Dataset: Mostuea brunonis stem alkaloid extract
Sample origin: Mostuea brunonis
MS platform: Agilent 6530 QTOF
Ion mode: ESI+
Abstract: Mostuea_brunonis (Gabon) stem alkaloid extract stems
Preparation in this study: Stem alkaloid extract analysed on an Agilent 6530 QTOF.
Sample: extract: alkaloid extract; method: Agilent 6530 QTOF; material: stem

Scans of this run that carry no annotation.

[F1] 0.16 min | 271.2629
strong (>30%): 100.9998
medium (5-30%): 114.1003 115.0625 132.9111 180.8556 182.9904 212.9365 239.7924 265.8309

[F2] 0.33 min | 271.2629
strong (>30%): 103.0750 118.0816 141.9383 164.0854 182.0811
medium (5-30%): 103.1086 103.1286 112.8975 115.9482 115.9983 141.9668 142.0288 168.9319 181.9426 193.0909 228.7600 268.7333

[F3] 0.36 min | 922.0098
strong (>30%): 248.9111 339.9449
medium (5-30%): 149.1112 265.9826 330.8279 332.9946 475.1635 565.5441 565.6097 604.0391 604.7029 611.8059 612.4137 624.4467 677.9746 678.9762 679.0661 707.7828 786.2438 865.0090 903.9470
weak (<5%): 358.1780

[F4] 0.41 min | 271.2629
strong (>30%): 107.0802 160.9477 212.9551
medium (5-30%): 115.9341 115.9616 125.1264 141.9106 148.9353 161.0826 171.0807 209.7691 230.1639 263.7316

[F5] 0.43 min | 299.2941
strong (>30%): 211.9365 222.8988 236.8837
medium (5-30%): 101.0910 129.0096 204.0952 211.9636 222.9683 223.0398 236.9194 274.1351 295.9818

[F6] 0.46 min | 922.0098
strong (>30%): 127.9857 228.9053 229.9200
medium (5-30%): 166.0236 166.9438 228.9797 350.1622 404.4629 433.2870 454.9366 488.2245 532.8740 545.5470 548.2064 631.1680 631.2291 631.2947 735.2684 783.2794 783.4585 783.5424 838.1591

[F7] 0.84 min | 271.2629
strong (>30%): 112.9000 126.9495 154.8964 228.8938 237.9372 259.0922
medium (5-30%): 124.8492 136.9379 168.8019 228.9432 237.9832 257.7858

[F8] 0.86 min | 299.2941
strong (>30%): 116.0583
medium (5-30%): 115.0749 115.1000 128.0644 142.0704 171.9624 172.9268 190.0522 232.8659 274.2157
weak (<5%): 213.1140

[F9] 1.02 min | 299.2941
strong (>30%): 121.0638 153.8944 180.8946 248.9150
medium (5-30%): 103.0742 121.1097 121.1377 139.1581 152.8842 153.9383 154.0053 180.9723 190.0569 192.1933 213.8616 248.9557 292.7646 296.9971
weak (<5%): 164.0986 183.9846 191.9715 258.1928

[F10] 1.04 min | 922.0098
strong (>30%): 146.0149 235.9677 677.9803 678.9721
medium (5-30%): 187.9511 228.9089 232.8755 233.7369 239.1490 340.9697 348.9687 452.9375 494.9514 505.1398 558.9144 679.9728 682.4541 698.6617 703.5533 743.0925 780.8008 790.9470

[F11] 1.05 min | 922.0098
strong (>30%): 229.9232 310.6747 337.9776
medium (5-30%): 118.1387 147.1608 214.9107 229.9816 277.9211 299.0480 299.0977 309.9231 309.9623 310.0007 319.9323 319.9942 336.3004 340.9265 398.8000 541.0087 688.5131 697.3795 725.6043

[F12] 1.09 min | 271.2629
strong (>30%): 103.0731 186.9332
medium (5-30%): 104.0772 104.1118 107.0867 115.9499 117.0701 130.9832 131.0872 168.9458 187.0593 211.9451

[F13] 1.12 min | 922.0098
strong (>30%): 431.7464 461.9899 526.1976 530.0230 678.9725
medium (5-30%): 105.0428 114.0543 114.1066 281.7868 322.8613 358.4178 458.9272 463.5207 493.3118 784.8196 821.6400 828.5419 832.8802

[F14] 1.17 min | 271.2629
strong (>30%): 103.0732
medium (5-30%): 111.0790 111.1224 211.9634 223.8585 232.8389 242.0282
weak (<5%): 111.1528 197.8113 234.1950

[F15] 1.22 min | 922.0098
strong (>30%): 155.9804 221.9404 230.9111
medium (5-30%): 151.0224 156.0193 239.9549 269.0735 322.9239 324.9402 413.9322 426.3250 426.4309 461.8793 532.7695 566.9633 569.1508 578.6707 630.0777 764.5135 767.6261 808.0884 820.2666

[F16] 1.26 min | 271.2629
strong (>30%): 125.0408 231.0667
medium (5-30%): 108.9469 109.1002 111.9626 111.9827 125.0722 125.1165 162.9931 169.0877 186.9667 208.9453 209.8709 257.0828 257.1181 260.1687 266.8693

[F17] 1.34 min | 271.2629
strong (>30%): 107.0831 158.1678 164.8283 184.8562
medium (5-30%): 105.0674 107.1142 117.0941 117.1240 136.1827 189.1021 212.9500 213.7791 241.0525 252.8139 269.1018

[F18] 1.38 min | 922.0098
strong (>30%): 111.9797 199.1315 321.9158 390.9101 680.9636
medium (5-30%): 100.8870 165.8967 170.2223 260.7975 337.9367 337.9660 348.2838 425.1180 463.1157 562.1887 579.9954 580.6008 639.4491 679.9671 681.4308 729.5526 819.6882

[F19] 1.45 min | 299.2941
strong (>30%): 195.0654 259.8705
medium (5-30%): 147.0765 170.8620 195.1059 196.9615 226.0834 254.9458 283.7872 292.2561 296.0015

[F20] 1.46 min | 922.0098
strong (>30%): 191.9977 208.0382 303.6851 304.9214 305.0113 360.7821 433.8575 553.1563 677.0506 785.7513 871.0023 921.9963
medium (5-30%): 276.2758 305.0714 332.0285 362.6748 408.3270 436.4977 440.1492 482.3160 553.2324 603.4149

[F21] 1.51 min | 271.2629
strong (>30%): 112.0794 112.1165 131.1004 135.1186 139.9118 155.8718 184.9256 185.9341 187.8495 212.9404 247.8147
medium (5-30%): 135.1633 138.9076 155.9054 157.9129 170.1273 174.1884 182.9122 184.9646 187.8920 198.9384 212.9936

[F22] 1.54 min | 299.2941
strong (>30%): 106.0724 154.8870
medium (5-30%): 126.9248 152.9608 237.1352 239.8777 269.8770

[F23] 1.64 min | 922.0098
strong (>30%): 342.8927
medium (5-30%): 114.0638 336.8640 343.0288 401.8376 412.8618 456.6760 475.4558 543.9160 553.4104 564.0619 668.2090 746.3007 769.9476 790.9843 797.2957 808.9391 831.9689 849.7381 872.5328 872.5894 897.6548

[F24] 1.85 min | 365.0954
strong (>30%): 185.0321 203.0461
medium (5-30%): 114.9841 180.0887 185.1235 185.1559 186.0352 195.1413 203.1098 204.7700 204.8648 245.0662 255.1264 280.2064 302.1233 306.1240 356.3063
weak (<5%): 228.0873

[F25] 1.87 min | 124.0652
strong (>30%): 108.0341 109.0397
medium (5-30%): 106.0540
weak (<5%): 106.1462 108.1294 109.1136 110.0397 124.0645

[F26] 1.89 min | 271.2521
strong (>30%): 113.9239 126.9388 186.1129
medium (5-30%): 101.0617 113.9764 125.1515 239.2769

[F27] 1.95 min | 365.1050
strong (>30%): 102.9963 168.9987 203.0562 222.0908
medium (5-30%): 121.0461 169.0425 185.2106 196.1156 196.1466 196.2020 203.1310 215.9191 229.9573 267.0003 281.1268 281.1872 307.1081
weak (<5%): 201.7699 265.0524

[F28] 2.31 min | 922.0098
strong (>30%): 226.2315 256.9071 300.1492 433.9574 463.9841 464.0294 745.9390 808.7797 809.8283 918.7848
medium (5-30%): 104.0371 219.0326 274.8227 636.3499 692.5293 697.0065 745.7454 779.2254

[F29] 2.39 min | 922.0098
strong (>30%): 212.9209 615.7501 786.1065 791.6102
medium (5-30%): 144.1512 349.7337 418.0609 434.7887 615.6060 638.6446 677.9942 718.0917 814.5030 836.4997 861.5867

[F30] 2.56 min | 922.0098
strong (>30%): 168.1868 618.1675 767.8497 922.0015
medium (5-30%): 210.1941 210.2183 448.7900 618.2813 636.4372 653.5410 755.6175 767.9268 852.3458

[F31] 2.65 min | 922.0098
strong (>30%): 248.9866 549.8240 565.9546 604.0323
medium (5-30%): 214.1405 217.2143 235.8911 235.9526 243.0543 249.0546 326.3986 342.9088 406.8675 422.2528 456.2581 467.2790 469.4438 469.4816 507.3730 549.9319 790.4421 792.9734

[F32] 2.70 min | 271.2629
strong (>30%): 103.0765 123.1171 154.8995 171.0597 212.9391 238.1367 264.9623
medium (5-30%): 154.9870 171.0993 190.1992 201.9431 213.9576 238.1986

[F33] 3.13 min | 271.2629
strong (>30%): 114.9049 179.0852 204.1741 265.1469
medium (5-30%): 127.0580 153.0638 153.1274 209.2279 223.9726 246.2836

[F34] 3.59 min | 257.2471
strong (>30%): 175.0542
medium (5-30%): 175.1434 175.1747 242.2262 245.1719 248.2790

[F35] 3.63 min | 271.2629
strong (>30%): 103.0712 109.1038 142.9372 153.0700 212.9383
medium (5-30%): 101.0988 101.1214 105.0701 105.0961 109.1321 110.8735 121.0941 130.9945 143.0414 186.1714
weak (<5%): 226.9951 245.9087

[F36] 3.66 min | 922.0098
strong (>30%): 253.0596 259.2131 281.2982 302.1330 302.1605 375.6922 405.7542 405.8037 565.9557 698.4974
medium (5-30%): 105.9852 164.8665 253.1138 283.2340 302.2796 322.7933 337.6615 407.0583 446.8628 532.0538 812.3855

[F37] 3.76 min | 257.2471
strong (>30%): 103.0500 147.8243 205.1021
medium (5-30%): 124.1514 131.0387 153.8914

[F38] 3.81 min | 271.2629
strong (>30%): 167.0816
medium (5-30%): 164.8012 167.1457 174.1592 213.1932 228.0577
weak (<5%): 260.2422

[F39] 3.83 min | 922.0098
strong (>30%): 113.0750 229.9109 355.0568 456.1310 483.9919 492.2016 603.7250 603.7748 695.1173 788.4682 869.0812 872.5493
medium (5-30%): 119.0142 135.0068 299.3206 405.9805 419.6992 789.9899 910.1013

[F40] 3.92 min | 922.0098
strong (>30%): 790.9674
medium (5-30%): 175.8084 175.8618 220.2049 247.0015 300.9482 334.1361 401.8453 401.8905 446.5024 550.5146 681.1028 760.2465 790.0070 790.4286 899.0417
weak (<5%): 564.1585 648.8977 767.7197 784.4782

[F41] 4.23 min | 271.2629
strong (>30%): 142.9416
medium (5-30%): 105.0756 114.9079 121.9606 127.8581 127.8876 150.9553 194.1334 194.2485 202.8355 264.1509

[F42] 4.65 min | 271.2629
strong (>30%): 103.0779 117.0833 141.9118 145.8741 211.9361
medium (5-30%): 106.0665 117.0555 117.1561 129.0543 129.0990 141.9964 151.1093 211.9962 213.9519 260.7122 263.3152

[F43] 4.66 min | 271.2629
strong (>30%): 103.8597 103.8809 128.0606 170.8659 170.9675
medium (5-30%): 172.8185

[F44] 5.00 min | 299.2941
strong (>30%): 127.0473
medium (5-30%): 103.0807 119.0836 127.0865 127.1343 133.0933 165.9424 190.1471 199.9900 240.8705 240.9315 240.9935 248.9981 265.2033 265.2276 273.1825

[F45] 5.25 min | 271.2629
strong (>30%): 117.8352
medium (5-30%): 117.9076 117.9360 142.9431 155.0729 219.9900 233.0149 244.1203
weak (<5%): 136.0750 146.0937

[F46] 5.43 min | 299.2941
strong (>30%): 107.0812 135.1216 151.0758 157.0173 170.8647 289.1113
medium (5-30%): 107.1133 158.9421 170.9132 273.0290 294.0316

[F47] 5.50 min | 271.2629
strong (>30%): 103.0498 142.9383 145.9467
medium (5-30%): 143.0037 143.8599 146.0308 186.0309 218.1566 221.8417 261.1839 263.0591 268.8493

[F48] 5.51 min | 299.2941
strong (>30%): 110.9849 115.9413 128.0578 137.0387
medium (5-30%): 111.0584 115.9767 128.1271 128.1609 137.1003 138.9432 139.8378 140.9121 140.9435 217.9697 257.8915

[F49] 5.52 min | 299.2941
strong (>30%): 110.8955 147.8855 183.1274 200.1163
medium (5-30%): 106.1321 131.8774 198.2085

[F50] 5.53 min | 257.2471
strong (>30%): 105.0715 117.0669 119.0840 128.0540
medium (5-30%): 105.1076 152.1660 160.0054 171.2105 212.9406 215.9504 215.9917

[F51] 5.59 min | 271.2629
strong (>30%): 132.9021 142.9366
medium (5-30%): 139.1444 184.9069 215.0366 215.0701
weak (<5%): 121.9945 132.9544 143.0020 143.0521 143.0801 244.1318

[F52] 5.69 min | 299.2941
strong (>30%): 103.0519
medium (5-30%): 108.0826 108.1247 168.8659 169.0827 197.7803 290.8952 291.0359

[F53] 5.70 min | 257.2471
strong (>30%): 165.0682
medium (5-30%): 118.0676 159.8356 170.8641 170.9471 170.9901 175.2143

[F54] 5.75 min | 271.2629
strong (>30%): 101.0604 105.0313 117.0879 125.0902
medium (5-30%): 101.0942 103.0718 105.0643 116.9463 122.1012 130.0686 133.9079 170.8656 211.2589 218.2149 259.1918
weak (<5%): 117.0376 124.0906 125.1509 169.0664 195.9921

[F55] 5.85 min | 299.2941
strong (>30%): 104.0783 207.0354
medium (5-30%): 138.0238 207.0781 217.2386 234.0981 292.7832 292.8479

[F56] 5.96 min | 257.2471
strong (>30%): 105.0682
medium (5-30%): 100.9184 100.9456 105.1077 174.2081 192.1424 197.7629
weak (<5%): 128.9517

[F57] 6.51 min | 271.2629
strong (>30%): 103.0724 184.8604 212.9463 214.0412 228.8434 235.9659
medium (5-30%): 103.1080 117.0837 132.9004 132.9301 142.1155 146.1269 182.9909 184.8976 211.9356 213.0033 213.9895 219.0338 226.9080 256.2145 257.9872 266.9806

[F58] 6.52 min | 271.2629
strong (>30%): 101.9279 116.0587 229.8602 246.1190
medium (5-30%): 101.9848 106.9165 128.0535 142.9423 150.8828 168.9448 206.1057 230.0878 252.7865

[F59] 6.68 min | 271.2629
strong (>30%): 103.0755 212.9350
medium (5-30%): 103.1083 116.8863 117.0855 117.1236 142.9402 209.8787 212.9858 213.0713
weak (<5%): 109.1062 118.9891 182.7940 199.8422 213.1470

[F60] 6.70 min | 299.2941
strong (>30%): 114.9423 116.9265 172.1065 225.1318
medium (5-30%): 103.0848 106.8470 114.9850 115.0217 115.0623 116.9797 148.8979 152.1341 152.9833 153.1340 176.9020 224.8904 241.7232 287.8484

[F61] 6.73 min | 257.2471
strong (>30%): 102.0406
medium (5-30%): 102.1105 120.0444 226.0741
weak (<5%): 119.8835 226.1188

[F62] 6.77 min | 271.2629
strong (>30%): 103.0731 106.0630
medium (5-30%): 106.1201 118.0292 122.0178 139.1094 139.1364 139.8510 153.0629 155.9129 159.0356 159.0784 194.8945 203.1115 210.8480 211.9378

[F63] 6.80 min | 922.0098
strong (>30%): 103.0605 212.9819 244.2562 338.6884 359.0371 422.8915 444.8582 541.9592 639.7513 752.1672 829.7356 883.1935 903.4460
medium (5-30%): 283.0398 495.2456 565.5817 568.1331 595.2009 622.0546 639.8209 681.8616 855.4484
